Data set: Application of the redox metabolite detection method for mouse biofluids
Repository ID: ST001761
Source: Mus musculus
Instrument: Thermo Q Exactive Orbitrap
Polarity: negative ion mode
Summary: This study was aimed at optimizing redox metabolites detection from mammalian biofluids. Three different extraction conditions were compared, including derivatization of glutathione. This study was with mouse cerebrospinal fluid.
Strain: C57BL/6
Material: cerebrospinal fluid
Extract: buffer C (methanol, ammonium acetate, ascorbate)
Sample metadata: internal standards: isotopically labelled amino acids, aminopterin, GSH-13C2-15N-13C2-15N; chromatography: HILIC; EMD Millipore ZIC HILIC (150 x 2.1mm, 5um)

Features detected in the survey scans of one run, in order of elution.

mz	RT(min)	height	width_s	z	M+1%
102.064	3.88	1.8e4	12	-	-
153.067	3.90	9.9e4	26	-	-
163.077	3.90	2.3e4	21	-	-
112.040	3.90	1.9e4	24	-	-
139.077	3.90	1.8e4	17	-	-
120.045	3.90	1.7e4	6	-	-
394.965	3.93	3.1e4	14	-	-
212.002	3.93	2.5e4	24	-	-
123.009	3.93	2.2e4	18	-	-
197.155	3.93	2.1e4	29	-	-
240.059	3.93	2.1e4	6	-	-
206.047	3.93	1.8e4	8	-	-
123.056	3.95	1.0e5	26	-	-
208.986	3.95	2.3e4	38	-	-
297.917	3.95	1.8e4	9	-	-
103.040	3.98	1.6e5	12	-	-
227.129	3.98	2.0e4	23	-	-
125.024	4.00	1.8e4	24	-	-
293.997	4.00	1.7e4	5	-	-
257.030	4.02	2.0e4	21	-	-
220.147	4.03	4.1e4	7	-	-
179.056	4.03	3.6e4	23	-	-
159.066	4.03	2.9e4	62	-	-
136.974	4.03	2.6e4	74	-	-
166.044	4.03	2.1e4	14	-	-
159.103	4.03	2.1e4	41	-	-
221.155	4.03	2.1e4	6	-	-
141.056	4.03	2.1e4	26	-	-
213.150	4.03	1.9e4	9	-	-
75.009	4.05	9.1e4	32	-	-
244.985	4.05	2.5e4	16	-	-
113.036	4.05	2.0e4	8	-	-
255.062	4.05	1.7e4	17	-	-
197.958	4.05	1.7e4	12	-	-
154.999	4.08	4.1e4	24	-	-
96.970	4.08	2.3e4	20	-	-
313.079	4.08	1.8e4	6	-	-
113.097	4.10	1.9e4	36	-	-
134.047	4.13	1.1e5	26	-	-
103.004	4.13	3.4e4	32	-	-
